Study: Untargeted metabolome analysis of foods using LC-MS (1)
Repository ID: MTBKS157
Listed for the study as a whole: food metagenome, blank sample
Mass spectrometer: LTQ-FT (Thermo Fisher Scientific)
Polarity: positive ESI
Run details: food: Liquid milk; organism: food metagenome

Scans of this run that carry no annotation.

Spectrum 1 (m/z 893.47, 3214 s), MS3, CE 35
855.586 100
822.569 52
781.546 41
851.354 32
785.455 32
825.845 27
882.547 24
864.350 21
765.842 20
625.464 16
856.922 16
489.366 14
433.000 13
672.352 13
616.197 12
745.804 11
752.188 11
838.827 10
617.496 9
846.221 9
800.606 9
823.236 8

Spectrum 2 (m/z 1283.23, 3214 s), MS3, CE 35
1226.554 100
1260.019 99
1265.373 97
1128.553 58
1231.364 49
783.505 42
1261.432 42
1034.512 40
1268.966 40
1156.660 36
1072.597 33
935.780 33
1169.292 32
1020.737 31
1052.349 30
1177.359 28
680.779 26
1016.821 26
1218.324 26
1184.986 24
1119.173 24
654.505 23

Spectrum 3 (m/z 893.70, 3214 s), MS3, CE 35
855.716 100
822.689 86
673.108 40
795.471 29
850.793 21
404.584 21
711.836 20
851.684 20
324.014 19
668.268 18
721.595 16
865.928 11
295.996 11
518.058 10
769.287 8
688.274 8
616.486 7
852.688 7
864.764 7
680.926 6
753.660 6
781.499 6

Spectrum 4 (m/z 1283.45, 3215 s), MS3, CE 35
1269.266 100
1218.870 63
946.597 58
1077.651 53
1205.053 41
1184.989 39
1035.402 37
1209.192 35
1217.445 32
1011.582 30
1226.398 28
1075.711 28
975.151 27
1167.754 24
1078.681 24
1034.601 23
1166.076 22
783.318 22
868.831 21
824.901 21
984.549 21
1148.335 21

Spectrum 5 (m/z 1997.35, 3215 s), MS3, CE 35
1965.035 100
1956.390 50
1982.506 48
1970.955 39
1994.322 36
1979.239 30
1918.698 30
1965.915 27
1990.236 25
1980.374 23
1987.309 21
1992.570 20
1960.944 19
1961.689 16
1866.347 13
1975.774 13
1922.303 13
1878.806 12
1881.650 11
1951.170 11
1930.169 9
1969.743 9

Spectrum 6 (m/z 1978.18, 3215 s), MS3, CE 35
1968.020 100
1932.642 52
1948.701 51
1973.987 49
1926.921 43
1918.941 42
1952.574 33
1958.671 17
1758.181 15
1838.055 10
1864.870 9
1930.807 9
1969.312 8
1950.409 8
911.976 8
1937.081 8
1967.207 8
1936.266 7
1941.877 7
1949.486 7
1972.084 7
1943.032 7

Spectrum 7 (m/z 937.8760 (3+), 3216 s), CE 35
1985.067 100
1972.964 32
1998.920 26
1933.882 15
1942.126 14
1893.215 13
1986.508 8
1980.051 8
1995.256 7
1929.933 7
1997.348 7
1991.984 5
1993.862 5
1988.331 5
1971.805 4

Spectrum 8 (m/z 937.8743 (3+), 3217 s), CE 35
1992.427 100
1945.942 86
1998.011 66
1974.562 34
1999.397 28
1982.164 27
1987.016 23
1926.222 22
1939.206 21
1989.509 21
1874.426 19
1985.590 19
1932.990 18
1995.051 17
1958.985 16
1979.394 16
1888.051 15
1971.934 14
1965.213 13
1966.064 12
1988.675 11
1862.634 11

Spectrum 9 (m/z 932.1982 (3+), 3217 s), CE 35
894.141 100
1284.453 54
1981.935 45
1987.068 41
1179.191 38
1958.728 33
1178.506 25
1028.841 22
1943.709 21
1978.814 19
1994.771 19
1968.211 17
1970.620 17
1028.034 15
766.554 15
823.401 14
1911.835 14
1283.666 13
1979.598 13
898.814 11
899.924 11
949.538 10

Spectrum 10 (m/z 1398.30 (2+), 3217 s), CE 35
1997.328 100
1972.862 89
1460.920 44
1967.946 37
1963.264 34
1643.635 33
1151.833 33
1977.777 28
1992.168 27
1947.264 25
1334.792 25
1282.612 24
1923.529 24
1264.928 19
1589.944 19
1994.330 19
1919.274 18
1339.614 17
1205.568 16
1995.194 14
1700.773 13
1959.971 13

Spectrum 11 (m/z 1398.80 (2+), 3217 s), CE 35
1283.009 100
1339.580 88
1951.123 85
1460.983 72
1334.546 71
1997.900 68
1985.848 57
1151.677 53
1962.849 44
1892.173 42
1461.977 40
1335.659 38
1959.137 38
1995.583 35
1264.762 33
1644.624 31
1177.895 27
1701.135 25
1989.273 24
1991.397 23
1590.087 21
1898.054 21

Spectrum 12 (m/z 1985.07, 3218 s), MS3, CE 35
1948.658 100
1975.781 43
1932.526 40
1962.597 38
1943.869 25
1954.200 21
1893.552 20
1955.900 18
1951.785 14
1958.961 13
1926.680 11
1821.134 10
1939.058 10
1862.333 10
1880.739 7
1830.947 6
1964.766 6
1762.286 6
1980.347 5
1832.575 5
1947.607 5
1969.833 4

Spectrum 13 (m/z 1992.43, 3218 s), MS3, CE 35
1958.146 100
1982.412 23
1975.303 21
1987.346 15
1940.772 12
1985.188 7
1973.992 7
1969.779 5

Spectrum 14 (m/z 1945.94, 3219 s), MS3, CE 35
1938.070 100
1877.242 48
1938.919 45
1891.528 36
1914.110 34
1942.928 29
1920.019 23
1926.257 20
1918.460 20
1936.472 15
1758.550 13
1876.024 12
1932.863 11
1907.024 11
1931.711 10
1926.948 10
1823.175 9
1900.254 8
1825.024 8
1945.964 7
1939.581 7
1924.186 7

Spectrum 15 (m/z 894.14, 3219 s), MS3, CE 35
617.098 100
856.622 84
851.131 82
855.920 65
826.066 58
448.357 50
668.557 37
780.617 36
852.276 33
510.865 32
853.173 28
822.588 26
615.670 24
600.459 23
745.838 22
864.585 20
374.032 18
769.289 16
823.234 15
324.479 14
714.602 12
673.161 12

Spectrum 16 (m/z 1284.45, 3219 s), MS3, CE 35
918.858 100
1270.009 81
923.172 59
1237.731 51
819.306 50
1246.264 49
1227.514 48
1170.139 47
1137.339 44
1206.286 44
1185.939 42
1228.229 42
1129.139 41
1097.815 41
1196.965 39
1218.915 39
1226.290 37
1053.642 36
1047.783 35
920.274 35
1204.016 35
1261.709 34

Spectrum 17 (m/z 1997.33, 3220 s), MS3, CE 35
1985.494 100
1942.345 68
1978.038 67
1981.157 53
1990.404 52
1970.181 39
1958.911 34
1937.498 29
1924.366 27
1932.139 21
1992.443 16
1833.603 15
1987.063 15
1926.983 15
1983.626 14
1974.917 14
1960.166 13
1961.210 11
1883.932 10
1902.009 9
1954.576 9
1980.456 8

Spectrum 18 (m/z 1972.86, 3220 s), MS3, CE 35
1851.109 100
1937.692 98
1949.657 79
1881.477 58
1968.935 33
1960.972 29
1962.352 26
1953.054 23
1893.604 20
1886.326 18
1903.684 18
1952.346 16
1939.337 15
1954.706 14
1856.147 11
1956.438 11
1933.219 11
1963.531 10
1880.200 9
1913.690 9
1907.876 9
1967.567 7

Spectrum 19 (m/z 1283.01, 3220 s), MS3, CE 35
1128.323 100
1226.859 88
1265.514 81
1136.625 67
787.332 56
1231.303 50
1139.317 46
909.700 43
1150.701 42
730.568 38
996.904 34
1073.145 27
1218.689 18
1217.860 13
739.919 12
909.061 9

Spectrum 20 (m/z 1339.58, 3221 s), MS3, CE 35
1045.058 100
904.840 73
1231.901 55
428.994 21
1324.328 20
749.260 12

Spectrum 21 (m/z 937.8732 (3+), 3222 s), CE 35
1945.513 100
1980.269 69
1996.771 36
1990.662 20
1967.413 17
1984.040 17
1956.463 17
1949.896 13
1889.346 12
1969.195 12
1061.209 11
1986.229 9
1985.228 9
1994.123 8
1981.773 8
1998.024 8
1996.046 8
1988.577 8
1904.531 7
1891.785 7
1958.083 7
1976.626 7

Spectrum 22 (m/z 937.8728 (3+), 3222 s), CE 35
1987.723 100
1972.865 47
1999.681 45
1931.742 37
1979.855 25
1983.077 24
1991.451 20
1998.619 16
1988.703 13
1953.388 12
1967.848 12
1940.114 11
1969.000 9
1978.611 9
1984.698 7
1976.513 7
1981.905 7
1890.394 5
1963.038 5
1993.468 5
1997.822 5
1141.824 5

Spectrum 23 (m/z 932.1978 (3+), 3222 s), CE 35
894.188 100
1284.043 65
1179.229 41
1178.595 32
1027.974 30
1284.735 25
1992.449 25
1909.316 21
1914.309 20
1969.644 18
1993.303 17
851.972 16
823.617 16
1028.636 15
856.403 13
822.730 13
1095.673 12
851.240 11
893.544 11
1990.021 11
950.066 11
1987.527 11

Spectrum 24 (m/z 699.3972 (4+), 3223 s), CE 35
1984.413 100
1940.811 80
1935.109 52
1981.048 42
1910.434 42
1966.581 38
1979.867 37
1924.385 36
1960.406 32
1887.377 29
1919.802 28
1975.358 24
1997.929 24
893.226 23
1958.292 22
1999.719 21
1860.663 20
1994.395 18
855.517 18
1964.183 17
1899.181 17
1977.738 17

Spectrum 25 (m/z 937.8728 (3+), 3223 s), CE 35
1977.375 100
1989.175 20
1961.868 18
1874.071 16
1998.121 12
1910.155 11
1928.401 11
1984.145 9
1949.979 8
1892.691 6
1978.577 6
1929.375 6
1982.084 5
1994.526 5
1986.723 5
1852.647 4
1970.611 4
1931.850 4
1985.184 4

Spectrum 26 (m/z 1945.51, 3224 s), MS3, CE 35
1928.009 100
1907.282 78
1923.356 38
1868.457 35
1884.432 34
1882.298 24
1941.802 24
1859.715 22
1877.864 17
1897.080 13
1862.293 10
1923.972 8
1892.515 8
1909.885 8
1902.580 7
1943.889 7
1880.263 7
1890.050 7
1901.206 7
1795.815 6
1938.719 5
1848.512 5

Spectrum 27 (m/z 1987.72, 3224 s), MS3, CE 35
1953.841 100
1963.256 40
1944.131 39
1919.553 13
1961.378 13
1914.710 13
1973.672 9
1981.648 8
1982.831 8
1941.332 7
1916.547 6
1874.980 6
1969.337 5

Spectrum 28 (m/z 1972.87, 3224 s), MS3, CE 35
1943.626 100
1911.516 65
1923.412 64
1883.593 49
1945.294 46
1953.623 45
1901.015 43
1960.561 34
1964.587 34
1827.861 31
1940.040 27
1914.634 20
1956.965 17
1937.444 16
1916.091 15
1930.209 14
1927.479 13
1951.348 12
1886.160 11
1873.129 11
1968.171 11
1931.925 11

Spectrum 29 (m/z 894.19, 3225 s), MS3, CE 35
856.652 100
669.047 26
754.587 14
513.158 10
866.640 8
509.893 6

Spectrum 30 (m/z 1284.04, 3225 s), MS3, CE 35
900.460 100
980.699 82
855.248 82
1204.905 78
1184.682 67
1019.260 66
1053.637 65
1252.541 45
669.430 40
587.608 40
849.799 33
1047.298 26
719.679 20
1133.803 18

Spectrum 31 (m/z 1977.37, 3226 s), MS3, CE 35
1945.879 100
1914.984 90
1958.440 73
1967.341 60
1957.624 29
1831.436 22
1966.695 21
1940.495 19
1975.770 17
1956.730 16
1965.218 13
1972.182 13
1949.880 13
1944.676 12
1913.536 12
1973.536 10
1923.365 10
1903.162 10
1928.318 9
1952.217 8
1886.202 7
1909.934 6

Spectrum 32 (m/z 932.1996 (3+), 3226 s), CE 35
1975.762 100
893.194 45
1177.651 26
1998.587 23
1282.699 22
1026.991 14
1993.675 13
1984.601 12
1958.062 11
1997.005 9
822.411 9
855.645 7
1094.809 7
1986.589 6
1968.131 6
850.922 6
1151.675 6
898.637 5
1334.626 5
1981.252 5
1786.628 5
1110.625 5

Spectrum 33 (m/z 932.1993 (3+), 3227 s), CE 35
1996.167 100
1980.123 94
1965.261 86
1990.439 78
1972.902 70
1756.064 63
1282.895 45
1998.279 43
893.337 42
1992.895 40
1992.189 25
1981.948 21
1957.237 21
822.615 21
1988.073 20
1938.971 19
1983.097 17
1963.547 17
1178.260 16
1177.593 15
1867.721 14
850.879 14

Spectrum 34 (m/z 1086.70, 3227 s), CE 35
1008.644 100
1050.058 9
565.519 6
1069.557 4

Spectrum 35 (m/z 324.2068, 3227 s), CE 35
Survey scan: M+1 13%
268.141 100

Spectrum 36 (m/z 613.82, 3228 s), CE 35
577.378 100
593.164 96
384.188 88
595.368 65
359.434 65
567.642 49
188.924 45
241.872 30
559.067 23

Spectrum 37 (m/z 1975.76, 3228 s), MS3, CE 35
1965.913 100
1912.873 91
1937.626 82
1943.090 73
1943.993 65
1961.333 57
1971.393 57
1818.654 48
1959.835 35
1972.737 34
1928.007 30
1944.624 30
1838.788 26
1927.097 23
1919.235 22
1954.783 22
1968.177 20
1963.183 19
1933.168 19
1906.169 15
1949.835 15
1946.495 14

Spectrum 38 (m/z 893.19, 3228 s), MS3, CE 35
763.004 100
571.920 56
436.445 56

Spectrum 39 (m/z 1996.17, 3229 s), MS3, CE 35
1944.900 100
1888.453 49
1954.367 47
1984.015 47
1969.039 44
1856.905 40
1948.775 38
1962.026 38
1988.415 36
1972.708 34
1974.297 29
1992.958 20
1956.895 18
1981.120 17
1835.113 17
1992.067 16
1979.236 16
1910.540 13
1986.242 12
1909.557 12
1965.050 12
1966.395 10

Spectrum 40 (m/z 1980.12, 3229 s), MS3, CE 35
1968.166 100
1905.041 99
1965.802 36
1969.530 35
1977.571 34
1966.982 21
1959.460 16
1813.885 15
1899.122 14
1972.116 9
1962.817 7
1948.094 6
1965.133 6
1654.423 6
1925.504 5
1953.698 5
1891.816 5
1939.510 5
1832.021 5
1870.386 5
1974.292 4
1932.187 4

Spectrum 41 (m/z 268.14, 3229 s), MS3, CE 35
212.039 100
252.160 4

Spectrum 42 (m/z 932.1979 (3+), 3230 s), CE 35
1986.580 100
1960.627 100
1974.514 42
1998.306 34
1993.628 30
1987.393 28
1924.677 28
1994.731 25
1975.408 22
1991.854 22
1988.378 14
1979.234 14
1952.143 14
893.226 12
1984.827 11
1902.334 10
1991.081 10
1959.442 9
1989.075 9
1936.806 8
1909.605 8
1926.035 8

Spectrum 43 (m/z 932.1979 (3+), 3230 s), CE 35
1997.399 100
1852.610 32
1982.233 31
893.393 22
1992.153 20
1027.227 19
1992.823 18
1282.654 13
1989.180 12
1998.435 12
1178.202 12
1818.180 10
1283.363 10
1984.443 10
1991.202 9
1966.918 9
1980.433 8
1938.511 7
1960.827 6
1898.268 6
1974.870 6
1969.048 6

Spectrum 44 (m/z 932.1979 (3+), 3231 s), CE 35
1987.147 100
893.634 46
1979.310 44
1027.418 25
1990.126 24
1967.414 24
1990.803 22
1283.879 20
1898.711 19
1862.837 18
1844.924 16
1943.031 16
1832.482 15
1997.374 15
1961.169 15
1988.128 14
851.231 14
1965.184 14
1283.119 13
1980.880 13
855.735 12
1177.894 12

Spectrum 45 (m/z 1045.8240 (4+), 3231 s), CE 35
1967.309 100
1997.937 48
1954.417 36
1997.122 31
1956.060 22
1982.892 17
1951.668 16
1953.011 10
1993.614 9
1944.280 8
1969.918 7
1988.905 6
1966.451 5
1871.684 5
1974.087 4

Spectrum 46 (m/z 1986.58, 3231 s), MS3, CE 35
1967.697 100
1954.423 38
1981.122 29
1980.056 8
1893.236 6
1983.746 6
1972.033 6
1957.895 4

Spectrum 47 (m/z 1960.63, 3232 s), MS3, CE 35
1931.403 100
1937.189 70
1947.669 58
1900.745 51
1923.660 39
1908.645 38
1941.094 37
1850.124 24
1896.940 24
1955.976 20
1951.212 20
1950.351 19
1928.187 17
1841.096 16
1886.732 15
1912.164 13
1948.653 13
1871.364 13
1933.653 12
1777.645 11
1679.935 11
1883.152 11

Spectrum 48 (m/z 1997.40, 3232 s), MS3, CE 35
1987.987 100
1963.496 85
1992.894 84
1973.484 72
1994.490 43
1995.897 33
1936.102 29
1937.219 24
1977.740 23
1991.982 22
1892.852 22
1955.945 21
1961.826 16
1853.347 15
1979.563 14
1947.960 13
1932.034 13
1952.239 12
1880.911 12
1951.408 12
1883.250 12
1907.406 11

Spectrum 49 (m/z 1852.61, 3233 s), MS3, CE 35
1840.061 100
1795.302 60
1845.740 37
1849.162 32
1777.313 30
1793.787 24
1671.471 13
1837.557 11
1847.526 11
1799.951 10
1813.836 10
1542.144 8
1802.555 7
1734.934 7
1779.296 6
1829.855 5
1727.113 5
1848.296 5

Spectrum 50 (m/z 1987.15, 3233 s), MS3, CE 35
1979.048 100
1964.470 85
1908.486 47
1966.061 35
1960.477 30
1857.775 29
1982.793 24
1842.297 24
1953.623 17
1931.398 17
1968.976 17
1925.770 16
1973.150 15
1958.313 12
1985.470 12
1916.545 11
1850.030 10
1929.863 10
1941.448 9
1961.774 8
1922.802 8
1947.589 7

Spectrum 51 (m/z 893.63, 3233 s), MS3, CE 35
785.881 100
583.349 51
625.768 37
708.488 30
512.542 27
716.594 27
826.701 20
615.956 17
712.511 17
730.446 12
753.563 7
378.690 7
782.689 5

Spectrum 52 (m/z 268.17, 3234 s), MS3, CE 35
212.074 100
252.180 5

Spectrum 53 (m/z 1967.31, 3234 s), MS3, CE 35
1924.683 100
1949.508 50
1904.495 46
1953.289 36
1945.028 21
1950.996 20
1958.199 17
1941.842 15
1915.810 13
1930.122 12
1955.049 12
1916.734 10
1898.336 10
1923.605 9
1921.216 9
1905.545 9
1909.402 7
1931.834 7
1939.655 7
1912.115 7
1934.463 6
1887.278 6

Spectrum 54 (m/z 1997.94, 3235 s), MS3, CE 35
1965.709 100
1955.507 90
1995.807 79
1969.099 79
1975.135 63
1959.600 62
1970.177 55
1986.423 50
1954.554 48
1994.209 39
1893.603 36
1942.611 33
1992.956 33
1948.900 15
1957.277 13
1980.079 13
1970.820 12
1991.623 11
1878.316 11
1990.160 10
1922.397 9
1968.195 9

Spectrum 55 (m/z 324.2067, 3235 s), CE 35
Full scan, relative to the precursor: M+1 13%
268.131 100

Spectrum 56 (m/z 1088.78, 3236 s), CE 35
1037.331 100
918.150 28
946.665 21
642.063 14
925.317 9

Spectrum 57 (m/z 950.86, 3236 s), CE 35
913.916 100
926.408 54
934.302 15
943.188 10
927.852 5
869.350 5

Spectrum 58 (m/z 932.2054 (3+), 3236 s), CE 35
1985.943 100
1891.978 57
1950.006 42
1963.425 41
1999.119 39
1991.486 37
1968.644 33
1984.673 25
1999.812 24
1992.330 22
1928.442 21
1976.444 18
1990.517 18
1996.856 17
1981.099 15
1994.005 14
1983.907 12
1959.528 12
1973.388 12
1898.795 12
1918.468 12
1923.467 11

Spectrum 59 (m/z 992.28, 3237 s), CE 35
965.674 100
914.096 41
969.682 36
912.138 33
931.077 24
887.177 24
863.035 17
850.763 14
884.306 13
831.637 10
838.503 8
856.556 7
933.541 7
762.340 7
742.492 6
803.332 6
959.523 6
955.698 5
893.567 5
815.209 4
866.082 4

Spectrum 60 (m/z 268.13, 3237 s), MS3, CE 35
212.115 100
252.197 8

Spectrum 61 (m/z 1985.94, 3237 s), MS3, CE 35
1975.587 100
1967.181 98
1928.057 43
1968.781 42
1871.256 18
1983.740 18
1959.086 12
1933.144 12
1960.594 11
1949.564 9
1981.099 9
1879.899 9
1856.066 8
1923.824 8
1977.156 7
1946.864 7
1958.094 7
1974.987 6
1938.384 6
1965.189 5
1931.617 5
1939.313 5

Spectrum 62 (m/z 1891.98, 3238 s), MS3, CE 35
1796.702 100
1855.641 95
1878.972 78
1881.186 44
1807.480 36
1888.422 30
1858.576 25
1881.871 22
1827.628 19
1820.604 19
1862.529 12
1800.411 12
1794.967 11
1839.598 10
1715.760 10
1864.291 10
1726.972 9
1822.787 9
1838.384 9
1860.007 9
1772.853 8
1766.140 7

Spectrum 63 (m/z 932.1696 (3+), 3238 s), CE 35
1969.432 100
1980.866 53
1959.956 52
893.421 42
1936.164 33
1988.289 25
1027.608 22
1282.869 22
1177.675 20
1862.533 16
1989.971 16
1970.497 16
1982.010 15
1999.566 15
1996.637 14
1944.865 13
1993.180 13
1998.369 13
898.754 12
1861.932 12
1994.220 12
1972.685 11
